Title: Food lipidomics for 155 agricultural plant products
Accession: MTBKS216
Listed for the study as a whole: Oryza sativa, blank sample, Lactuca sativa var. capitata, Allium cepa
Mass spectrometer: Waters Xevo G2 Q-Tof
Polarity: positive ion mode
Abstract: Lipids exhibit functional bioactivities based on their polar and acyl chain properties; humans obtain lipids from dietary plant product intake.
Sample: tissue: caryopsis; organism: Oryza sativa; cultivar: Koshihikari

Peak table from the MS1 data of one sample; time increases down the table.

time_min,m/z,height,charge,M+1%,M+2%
5.28,1182.876,1.7e3,-,-,-
5.28,251.189,1.6e3,-,-,-
5.28,591.443,1.1e3,-,-,-
5.28,171.106,7.8e2,-,-,-
5.28,784.577,7.2e2,-,-,-
5.28,288.185,6.2e2,-,-,-
5.31,592.441,1.1e3,-,-,-
5.33,195.121,8.9e2,-,-,-
5.37,725.432,1.7e3,-,-,-
5.37,187.098,6.5e2,-,-,-
5.37,283.152,6.5e2,-,-,-
5.37,720.610,6.0e2,-,-,-
5.41,707.601,1.5e3,-,-,-
5.41,260.151,7.9e2,-,-,-
5.43,786.606,1.0e3,-,-,-
5.43,205.089,7.0e2,-,-,-
5.43,714.500,6.2e2,-,-,-
5.43,288.190,6.0e2,-,-,-
5.45,201.112,8.9e2,-,-,-
5.45,182.188,7.4e2,-,-,-
5.45,225.110,6.5e2,-,-,-
5.45,274.167,6.3e2,-,-,-
5.45,699.478,6.0e2,-,-,-
5.47,420.319,1.2e3,-,-,-
5.47,209.119,7.3e2,-,-,-
5.48,662.571,7.4e2,1,55,-
5.48,246.169,7.0e2,-,-,-
5.49,149.934,1.2e3,-,-,-
5.49,690.496,8.5e2,-,-,-
5.49,246.173,7.3e2,-,-,-
5.49,153.090,6.2e2,-,-,-
5.49,293.175,6.1e2,-,-,-
5.50,129.100,1.3e3,-,-,-
5.50,167.107,7.5e2,-,-,-
5.50,193.145,8.1e2,-,-,-
5.50,253.173,8.0e2,-,-,-
5.50,225.114,7.4e2,-,-,-
5.51,211.141,7.0e2,-,-,-
5.51,816.649,1.5e3,-,-,-
5.51,182.192,6.9e2,-,-,-
